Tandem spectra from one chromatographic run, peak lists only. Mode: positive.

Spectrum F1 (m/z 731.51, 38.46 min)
- high (above 40% of base peak): 175.133	299.062
- mid (10-40%): 157.122	169.026	233.175	283.263	284.266	285.009	300.062	355.069

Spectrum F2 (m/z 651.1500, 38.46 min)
- high (above 40% of base peak): 309.278
- mid (10-40%): 283.263	310.282
- low (below 10%): 175.133	299.061

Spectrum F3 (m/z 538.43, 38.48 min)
- high (above 40% of base peak): 283.263
- mid (10-40%): 133.086	227.200	256.263	284.266
- low (below 10%): 125.000	151.015	169.026	285.009	299.061

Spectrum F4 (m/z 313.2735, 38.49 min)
- high (above 40% of base peak): 57.071	69.071	71.086	81.071	83.086	85.102	95.086
- mid (10-40%): 57.034	97.102	109.101

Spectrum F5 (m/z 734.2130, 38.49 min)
- high (above 40% of base peak): 175.133	233.175
- mid (10-40%): 157.122	176.137	291.216	299.061	621.420
- low (below 10%): 159.138	505.334	679.461

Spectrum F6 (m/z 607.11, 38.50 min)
- high (above 40% of base peak): 309.278
- mid (10-40%): 283.263	310.282
- low (below 10%): 133.086

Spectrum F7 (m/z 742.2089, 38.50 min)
- high (above 40% of base peak): 175.133	283.263	309.278
- mid (10-40%): 157.122	233.175	284.266	299.061	310.282
- low (below 10%): 505.333	737.496

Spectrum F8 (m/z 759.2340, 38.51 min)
- high (above 40% of base peak): 283.263
- mid (10-40%): 175.133	233.175	284.266
- low (below 10%): 157.122	227.200	299.062	621.418	679.460	737.500

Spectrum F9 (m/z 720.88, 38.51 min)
- high (above 40% of base peak): 157.122	175.133	233.175	299.061	704.604
- mid (10-40%): 285.009	300.061	307.263	355.070	484.473

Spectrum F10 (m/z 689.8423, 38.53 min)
- high (above 40% of base peak): 157.122	175.133	233.174	299.061
- mid (10-40%): 149.023	285.009	300.062	301.060	307.263	355.069

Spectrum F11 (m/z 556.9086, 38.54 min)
- high (above 40% of base peak): 169.026	175.133	356.070
- mid (10-40%): 157.122	223.063	233.175	257.079	285.010	355.070	357.068

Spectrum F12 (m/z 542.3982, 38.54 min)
- high (above 40% of base peak): 151.015	169.026	175.133	227.200
- mid (10-40%): 157.122	228.204	233.175	283.263	284.265	299.062

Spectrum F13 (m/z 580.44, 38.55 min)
- high (above 40% of base peak): 283.263
- mid (10-40%): 171.138	199.169
- low (below 10%): 133.086	172.141	200.173

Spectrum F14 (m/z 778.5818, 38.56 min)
- high (above 40% of base peak): 175.133	233.174	299.061
- mid (10-40%): 285.009	300.062	355.069	505.333	621.417	679.459	737.501

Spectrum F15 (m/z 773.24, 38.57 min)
- high (above 40% of base peak): 175.133	233.174	283.263	299.061
- mid (10-40%): 227.200	285.009	291.216	300.062	307.262	355.070

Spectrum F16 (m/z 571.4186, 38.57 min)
- high (above 40% of base peak): 175.133	233.174
- mid (10-40%): 169.026	177.112	227.200	299.061	304.097	362.138	468.384	553.435

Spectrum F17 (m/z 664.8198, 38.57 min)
- high (above 40% of base peak): 175.133	299.061	354.209
- mid (10-40%): 157.122	283.262	285.009	300.062	355.069	359.027	592.440

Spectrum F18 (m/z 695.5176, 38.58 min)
- high (above 40% of base peak): 283.263	309.278
- mid (10-40%): 175.133	299.061	310.282
- low (below 10%): 157.122	233.175	581.243

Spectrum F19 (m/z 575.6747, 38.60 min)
- high (above 40% of base peak): 175.133	233.174
- mid (10-40%): 173.072	291.215	299.062	307.262	311.294	361.382	362.141	379.393

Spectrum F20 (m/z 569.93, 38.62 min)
- high (above 40% of base peak): 157.122	175.133	227.200
- mid (10-40%): 118.095	133.086	233.175	256.264	299.062	553.438
- low (below 10%): 356.182

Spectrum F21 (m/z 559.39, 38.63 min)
- high (above 40% of base peak): 117.091	175.133
- mid (10-40%): 125.000	133.086	151.015	157.122	169.026	177.112	233.174	257.078

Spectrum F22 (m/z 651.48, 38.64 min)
- high (above 40% of base peak): 283.263	309.278
- mid (10-40%): 310.282
- low (below 10%): 175.133	299.061

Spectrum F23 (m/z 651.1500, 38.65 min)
- high (above 40% of base peak): 309.278
- mid (10-40%): 283.263	310.282
- low (below 10%): 175.133	299.061

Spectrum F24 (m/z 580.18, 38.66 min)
- high (above 40% of base peak): 199.169	283.263
- mid (10-40%): 171.138
- low (below 10%): 133.086	172.142	175.133	200.173	300.289

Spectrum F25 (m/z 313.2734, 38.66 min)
- high (above 40% of base peak): 57.071	69.071	71.086	83.086	85.102	97.102
- mid (10-40%): 57.034	81.071	95.086	109.102

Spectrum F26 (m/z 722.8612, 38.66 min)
- high (above 40% of base peak): 175.133	299.061	309.278
- mid (10-40%): 157.122	233.175	310.282	355.069	484.471	704.602	705.606

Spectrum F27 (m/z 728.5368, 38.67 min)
- high (above 40% of base peak): 157.122	175.133	233.174	283.263	299.061
- mid (10-40%): 159.138	176.136	285.009	300.064	355.069

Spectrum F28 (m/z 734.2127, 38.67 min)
- high (above 40% of base peak): 175.133	233.174	299.061
- mid (10-40%): 157.122	285.009	291.216	300.062	355.069
- low (below 10%): 159.138	176.136

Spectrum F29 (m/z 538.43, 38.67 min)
- high (above 40% of base peak): 283.263
- mid (10-40%): 227.200	256.263	284.266
- low (below 10%): 125.000	133.086	169.026	299.061

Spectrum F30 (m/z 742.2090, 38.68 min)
- high (above 40% of base peak): 175.133	309.278
- mid (10-40%): 157.122	233.175	283.262	299.063	310.282
- low (below 10%): 159.138	176.136	311.283

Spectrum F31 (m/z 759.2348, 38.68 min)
- high (above 40% of base peak): 175.133	233.175	283.263
- mid (10-40%): 157.122	227.200	284.266	299.061	505.335	679.458	737.502

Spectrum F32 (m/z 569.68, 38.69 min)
- high (above 40% of base peak): 157.122	175.133
- mid (10-40%): 118.094	133.086	227.200	233.175
- low (below 10%): 159.138	176.136	299.062	563.372

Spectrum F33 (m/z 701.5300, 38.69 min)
- high (above 40% of base peak): 175.133	233.175	283.263	299.061
- mid (10-40%): 157.122	227.200	284.266	285.009	300.062	355.070

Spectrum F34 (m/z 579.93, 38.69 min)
- high (above 40% of base peak): 171.138	199.169	283.263
- mid (10-40%): 175.133
- low (below 10%): 133.086	157.122	172.141	200.173	233.174	299.062

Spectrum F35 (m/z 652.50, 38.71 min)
- high (above 40% of base peak): 283.263	309.278
- mid (10-40%): 284.266	310.282	581.242
- low (below 10%): 175.133	299.061	525.180

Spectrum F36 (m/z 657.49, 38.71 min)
- high (above 40% of base peak): 175.133	227.200	299.061	429.233
- mid (10-40%): 157.122	233.174	267.122	323.185	430.236	582.247

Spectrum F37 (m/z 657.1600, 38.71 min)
- high (above 40% of base peak): 175.133	227.200	283.263	284.266	299.062	429.233
- mid (10-40%): 157.122	233.175	430.237	582.246

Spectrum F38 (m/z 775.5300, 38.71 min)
- high (above 40% of base peak): 175.133	233.175	299.061
- mid (10-40%): 169.026	285.009	313.273	355.069	447.292	679.460	737.501

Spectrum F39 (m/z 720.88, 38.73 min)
- high (above 40% of base peak): 175.133	299.062	704.602
- mid (10-40%): 157.122	233.174	285.009	300.061	309.278	355.070	484.472

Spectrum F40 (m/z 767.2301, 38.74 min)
- high (above 40% of base peak): 171.138	227.200	309.278
- mid (10-40%): 175.133	228.204	233.175	310.282
- low (below 10%): 172.141	199.169	748.631

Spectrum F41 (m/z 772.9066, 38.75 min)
- high (above 40% of base peak): 175.133	233.175
- mid (10-40%): 176.136	283.263	299.061	313.275	355.071
- low (below 10%): 291.217	367.269	679.461

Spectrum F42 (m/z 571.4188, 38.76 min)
- high (above 40% of base peak): 175.133	233.175
- mid (10-40%): 176.136	227.201	291.216	299.062	569.403
- low (below 10%): 159.138	169.026	256.263

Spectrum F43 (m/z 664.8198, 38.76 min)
- high (above 40% of base peak): 175.133	283.262	299.061	313.274	314.276	354.208	592.440
- mid (10-40%): 157.122	285.009	355.069

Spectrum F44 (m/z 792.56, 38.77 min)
- high (above 40% of base peak): 169.026	231.063	299.061	313.273
- mid (10-40%): 175.133	177.112	213.052	355.071	371.219	790.538

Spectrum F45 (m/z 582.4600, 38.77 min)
- high (above 40% of base peak): 283.263
- mid (10-40%): 227.200	284.266
- low (below 10%): 133.086	157.122	171.138	175.133	199.169	233.175

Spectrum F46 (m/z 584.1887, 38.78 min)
- high (above 40% of base peak): 256.263	283.263
- mid (10-40%): 227.200	284.266
- low (below 10%): 175.133	228.204	233.174	285.269

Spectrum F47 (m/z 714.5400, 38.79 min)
- high (above 40% of base peak): 283.263
- mid (10-40%): 284.266	310.159	313.273	329.177
- low (below 10%): 175.133	240.081	311.164	314.277	347.187

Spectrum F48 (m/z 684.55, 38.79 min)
- high (above 40% of base peak): 353.266
- mid (10-40%): 283.263	354.269
- low (below 10%): 175.133	227.201	299.062	313.273	355.272	373.253	413.307

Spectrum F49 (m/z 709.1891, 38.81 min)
- high (above 40% of base peak): 157.122	175.133	233.175	299.061	309.278	401.287
- mid (10-40%): 283.262	285.009	313.273	592.440

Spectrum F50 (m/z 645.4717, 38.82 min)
- high (above 40% of base peak): 299.061	313.273
- mid (10-40%): 157.122	175.133	239.236	285.010	300.062	314.277	355.070
- low (below 10%): 233.174

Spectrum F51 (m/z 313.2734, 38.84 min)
- high (above 40% of base peak): 57.071	71.086	85.102	95.086
- mid (10-40%): 57.034	69.071	81.070	83.086	109.101	313.273

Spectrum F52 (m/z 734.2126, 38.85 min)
- high (above 40% of base peak): 175.133	233.175	299.061
- mid (10-40%): 157.122	285.009	300.062	301.059	307.263	313.273	355.070

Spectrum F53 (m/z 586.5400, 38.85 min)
- high (above 40% of base peak): 256.263
- mid (10-40%): 257.266
- low (below 10%): 175.133	227.200	313.273

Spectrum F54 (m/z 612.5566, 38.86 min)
- high (above 40% of base peak): 57.071	59.050	69.071	71.086	81.071	83.086	95.086	97.102	111.117	135.117

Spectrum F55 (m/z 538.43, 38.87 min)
- high (above 40% of base peak): 283.263
- mid (10-40%): 227.200	256.263	284.266
- low (below 10%): 125.000	133.086	184.073	199.169	257.266	299.061

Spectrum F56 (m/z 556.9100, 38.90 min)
- high (above 40% of base peak): 175.133	285.009	355.070	356.069
- mid (10-40%): 157.122	223.064	233.174	299.062	300.062	357.067

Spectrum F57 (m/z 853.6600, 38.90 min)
- high (above 40% of base peak): 313.273	402.217
- mid (10-40%): 238.024	239.237	310.159	314.277	328.180	329.177	403.216	405.214

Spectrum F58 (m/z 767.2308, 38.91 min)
- high (above 40% of base peak): 171.138	227.200
- mid (10-40%): 175.133	228.204	233.174	309.278
- low (below 10%): 172.141	199.169	299.061	748.629

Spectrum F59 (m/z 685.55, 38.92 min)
- high (above 40% of base peak): 353.266
- mid (10-40%): 313.273	354.269
- low (below 10%): 283.262	310.160	355.271	373.254	402.217

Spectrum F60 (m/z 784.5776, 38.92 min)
- high (above 40% of base peak): 171.138	227.200
- mid (10-40%): 172.141	228.204	309.278
- low (below 10%): 175.133	199.169	310.282	455.399

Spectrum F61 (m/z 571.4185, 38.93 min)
- high (above 40% of base peak): 175.133
- mid (10-40%): 177.054	227.201	233.175	299.062	569.400
- low (below 10%): 176.136	313.275	356.178	419.116

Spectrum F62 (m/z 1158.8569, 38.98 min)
- high (above 40% of base peak): 175.133
- mid (10-40%): 176.136	233.174	313.272	737.500	795.539	853.580	911.621	969.664
- low (below 10%): 402.218

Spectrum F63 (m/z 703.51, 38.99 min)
- high (above 40% of base peak): 169.026	299.061	313.273
- mid (10-40%): 175.133	187.037	213.052	285.009	355.069	373.253	701.482

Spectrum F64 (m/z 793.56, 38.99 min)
- high (above 40% of base peak): 169.026	175.133	177.112	313.273
- mid (10-40%): 213.052	231.062	233.175	257.078	299.061	549.488

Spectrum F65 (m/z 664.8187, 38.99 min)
- high (above 40% of base peak): 313.273	314.277
- mid (10-40%): 175.133	239.237	240.240	257.247	299.061	315.279
- low (below 10%): 258.251	402.217

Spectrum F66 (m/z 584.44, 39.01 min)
- high (above 40% of base peak): 256.263	283.263
- mid (10-40%): 227.200	284.266
- low (below 10%): 133.086	157.122	175.133

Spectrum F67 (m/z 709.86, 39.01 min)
- high (above 40% of base peak): 149.023	175.133	299.061	309.278	401.287	428.388	445.313
- mid (10-40%): 157.122	313.273	323.086

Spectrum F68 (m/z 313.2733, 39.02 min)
- high (above 40% of base peak): 57.071	71.086	85.102	95.086
- mid (10-40%): 57.034	69.071	81.070	83.086	109.101	313.274

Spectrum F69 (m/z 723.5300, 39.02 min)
- high (above 40% of base peak): 309.278
- mid (10-40%): 199.169	310.282
- low (below 10%): 175.133	200.173	299.061	313.274	355.070	704.603	705.607

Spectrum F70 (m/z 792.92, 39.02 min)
- high (above 40% of base peak): 169.026	175.133	233.175	313.272
- mid (10-40%): 177.112	213.052	231.063	257.078	275.088	299.061

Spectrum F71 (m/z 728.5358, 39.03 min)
- high (above 40% of base peak): 157.122	175.133	283.263	299.061
- mid (10-40%): 227.200	233.175	284.266	285.009	313.273	355.069

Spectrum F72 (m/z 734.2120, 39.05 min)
- high (above 40% of base peak): 175.133	233.175	299.061	455.399
- mid (10-40%): 157.122	285.009	300.062	307.263	313.273	355.070

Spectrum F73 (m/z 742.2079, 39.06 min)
- high (above 40% of base peak): 309.278
- mid (10-40%): 199.169	310.282
- low (below 10%): 157.122	175.133	200.173	227.201	299.061	311.286

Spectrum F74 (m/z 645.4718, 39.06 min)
- high (above 40% of base peak): 313.273
- mid (10-40%): 175.133	239.237	285.009	299.061	314.277	355.069
- low (below 10%): 149.023	157.122	257.247

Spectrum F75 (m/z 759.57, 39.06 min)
- high (above 40% of base peak): 399.362	428.388
- mid (10-40%): 175.133	313.273	328.181	329.177	381.351	400.365	429.391
- low (below 10%): 382.356

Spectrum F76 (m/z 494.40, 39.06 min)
- high (above 40% of base peak): 283.263
- mid (10-40%): 227.200	284.266
- low (below 10%): 104.107	125.000	133.086	169.026	307.109	363.172

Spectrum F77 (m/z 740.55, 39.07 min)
- high (above 40% of base peak): 309.278
- mid (10-40%): 199.169	310.281
- low (below 10%): 171.138	175.133	200.172	227.200	299.061

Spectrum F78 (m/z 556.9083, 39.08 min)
- high (above 40% of base peak): 157.122	175.133	299.062	356.072	357.068
- mid (10-40%): 223.063	233.175	285.010	286.009	355.070

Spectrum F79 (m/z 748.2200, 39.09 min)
- high (above 40% of base peak): 157.122	169.026	175.133	233.174	299.061
- mid (10-40%): 187.037	231.063	251.159	355.069	746.509

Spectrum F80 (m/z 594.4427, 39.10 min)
- high (above 40% of base peak): 175.133	233.175	285.009	299.061
- mid (10-40%): 227.200	309.279	310.282	311.292	313.273	355.069

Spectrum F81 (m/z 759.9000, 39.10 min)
- high (above 40% of base peak): 399.362	428.388	429.391
- mid (10-40%): 175.133	233.174	313.273	328.180	329.179	381.351	400.365

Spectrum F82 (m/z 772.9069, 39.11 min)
- high (above 40% of base peak): 175.133	233.174	283.263
- mid (10-40%): 291.216	313.274
- low (below 10%): 176.136	234.177	299.062	309.226	505.333

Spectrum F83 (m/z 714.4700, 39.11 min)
- high (above 40% of base peak): 310.159	313.273	329.177
- mid (10-40%): 226.065	240.080	254.097	311.164	314.277	330.180	347.187

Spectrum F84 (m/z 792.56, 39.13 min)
- high (above 40% of base peak): 169.026	175.133	233.175
- mid (10-40%): 177.112	213.052	275.088	299.060	313.273	621.417	737.502

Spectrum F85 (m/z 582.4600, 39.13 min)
- high (above 40% of base peak): 283.263
- mid (10-40%): 227.200	284.266
- low (below 10%): 133.086	175.133

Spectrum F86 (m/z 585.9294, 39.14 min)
- high (above 40% of base peak): 256.263
- mid (10-40%): 175.133	257.267
- low (below 10%): 227.201	233.174	283.263	284.266	313.273

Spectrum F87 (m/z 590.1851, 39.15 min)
- high (above 40% of base peak): 175.133	309.278
- mid (10-40%): 233.174	256.263	257.267	310.282	588.415
- low (below 10%): 299.061	313.273	516.286

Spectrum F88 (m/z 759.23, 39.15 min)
- high (above 40% of base peak): 399.362	428.388
- mid (10-40%): 175.133	233.174	313.273	328.180	381.351	382.355	400.365	429.392

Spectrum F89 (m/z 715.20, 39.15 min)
- high (above 40% of base peak): 310.159	313.273	329.177
- mid (10-40%): 175.133	227.200	240.080	311.165	314.277	330.180	347.187

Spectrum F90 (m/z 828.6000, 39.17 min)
- high (above 40% of base peak): 171.138	227.200
- mid (10-40%): 199.169	228.204	313.273	402.217
- low (below 10%): 172.141	328.180	329.178	405.214

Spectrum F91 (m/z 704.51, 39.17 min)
- high (above 40% of base peak): 169.026	175.133	285.009	299.061	313.273	355.070	373.253	702.485
- mid (10-40%): 376.279	573.466

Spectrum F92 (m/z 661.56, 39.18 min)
- high (above 40% of base peak): 313.273
- mid (10-40%): 239.237	257.247	314.277
- low (below 10%): 137.132	240.240

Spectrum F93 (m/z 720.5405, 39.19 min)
- high (above 40% of base peak): 175.133	299.061	704.603
- mid (10-40%): 157.122	233.174	285.009	300.062	355.069	484.472	528.498

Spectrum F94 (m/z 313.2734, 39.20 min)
- high (above 40% of base peak): 57.071	71.086	85.102	95.086
- mid (10-40%): 57.034	69.071	81.070	83.086	109.102	313.274

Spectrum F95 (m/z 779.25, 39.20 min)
- high (above 40% of base peak): 175.133	233.175
- mid (10-40%): 291.216	299.061	313.274	355.070	505.336	621.416	679.462	737.500

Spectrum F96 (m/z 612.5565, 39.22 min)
- high (above 40% of base peak): 57.071	59.050	69.071	81.070	83.086	95.086	97.102	109.102	111.117	135.117

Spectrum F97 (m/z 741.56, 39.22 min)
- high (above 40% of base peak): 171.138	227.200
- mid (10-40%): 172.141	199.169	228.204	309.278
- low (below 10%): 175.133	310.281

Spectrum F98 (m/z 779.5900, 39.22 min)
- high (above 40% of base peak): 175.133	233.175
- mid (10-40%): 291.216	299.062	313.274	355.070	563.376	621.418	679.461	737.504

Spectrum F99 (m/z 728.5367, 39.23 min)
- high (above 40% of base peak): 175.133	283.263	299.061
- mid (10-40%): 157.122	233.175	284.267	285.009	313.274	355.069	516.285

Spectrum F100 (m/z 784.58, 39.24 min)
- high (above 40% of base peak): 171.138	227.200
- mid (10-40%): 175.133	199.169	228.204	455.400
- low (below 10%): 172.141	233.175	299.062	309.279

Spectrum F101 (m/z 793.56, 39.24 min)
- high (above 40% of base peak): 169.026	175.133	233.175
- mid (10-40%): 177.112	187.037	213.052	231.063	257.078	313.273	355.070

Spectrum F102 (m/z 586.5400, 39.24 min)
- high (above 40% of base peak): 256.263
- mid (10-40%): 175.133	227.200	257.268
- low (below 10%): 157.123	233.175	256.238

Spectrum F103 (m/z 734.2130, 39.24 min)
- high (above 40% of base peak): 175.133	233.175	299.062	455.399
- mid (10-40%): 157.122	285.009	300.062	307.263	313.273	355.070

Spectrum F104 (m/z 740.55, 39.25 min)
- high (above 40% of base peak): 171.138	227.200
- mid (10-40%): 228.204
- low (below 10%): 172.141	199.169	309.278

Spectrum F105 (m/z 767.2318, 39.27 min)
- high (above 40% of base peak): 171.138	175.133	227.200
- mid (10-40%): 199.169	228.204	233.175	299.061	748.629
- low (below 10%): 172.141	749.634

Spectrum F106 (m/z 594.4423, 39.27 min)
- high (above 40% of base peak): 175.133	233.175
- mid (10-40%): 283.262	285.009	291.216	299.062	309.279	310.282	313.274	355.070

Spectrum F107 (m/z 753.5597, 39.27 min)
- high (above 40% of base peak): 157.122	175.133	233.174	299.061	313.273	401.287	516.285	517.283
- mid (10-40%): 309.279	445.313

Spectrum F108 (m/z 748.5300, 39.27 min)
- high (above 40% of base peak): 169.026	175.133	177.112	231.063	299.061	746.508
- mid (10-40%): 157.122	187.036	251.159	355.069

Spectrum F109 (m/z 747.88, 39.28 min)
- high (above 40% of base peak): 169.026	175.133	233.174	299.061	745.504
- mid (10-40%): 157.122	177.112	251.158	313.204	355.069

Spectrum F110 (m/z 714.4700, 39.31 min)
- high (above 40% of base peak): 310.159	313.273	329.177
- mid (10-40%): 226.065	227.200	240.081	308.142	311.164	314.277	347.188

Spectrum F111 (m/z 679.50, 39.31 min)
- high (above 40% of base peak): 313.273
- mid (10-40%): 239.237	309.279	314.277
- low (below 10%): 231.143	240.240	257.247	310.282	315.279	350.257

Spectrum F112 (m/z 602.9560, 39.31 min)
- high (above 40% of base peak): 175.133	233.175
- mid (10-40%): 256.263	291.217	299.061	313.273
- low (below 10%): 176.136	367.268	447.292	563.375

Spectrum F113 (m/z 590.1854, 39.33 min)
- high (above 40% of base peak): 175.133	309.278
- mid (10-40%): 233.175	310.282	588.417
- low (below 10%): 256.262	257.268	313.274	516.287	517.282

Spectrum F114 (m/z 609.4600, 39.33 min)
- high (above 40% of base peak): 283.263	309.278
- mid (10-40%): 284.266	310.282
- low (below 10%): 175.133

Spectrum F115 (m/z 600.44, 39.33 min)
- high (above 40% of base peak): 175.133	233.174
- mid (10-40%): 133.086	157.122	270.279	299.061
- low (below 10%): 159.138	176.136	291.216	563.378

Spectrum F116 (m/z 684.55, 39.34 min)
- high (above 40% of base peak): 353.266
- mid (10-40%): 283.263	354.269
- low (below 10%): 157.122	175.133	227.200	299.061	313.274	355.271	373.253

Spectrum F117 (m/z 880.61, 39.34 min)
- high (above 40% of base peak): 213.052	257.078	285.009	299.061	313.273	355.069	385.203	419.119
- mid (10-40%): 275.089	878.585

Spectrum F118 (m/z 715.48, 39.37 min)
- high (above 40% of base peak): 310.159	313.273	329.177
- mid (10-40%): 227.200	240.081	254.096	311.164	314.277	330.180	347.188

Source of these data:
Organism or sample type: Theonella swinhoei
MS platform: Q Exactive
Preparation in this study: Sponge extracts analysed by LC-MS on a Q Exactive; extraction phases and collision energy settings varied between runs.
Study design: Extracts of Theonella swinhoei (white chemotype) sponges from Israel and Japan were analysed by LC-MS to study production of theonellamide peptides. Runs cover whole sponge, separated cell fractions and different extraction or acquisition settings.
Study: Theonella swinhoei (white chemotype)
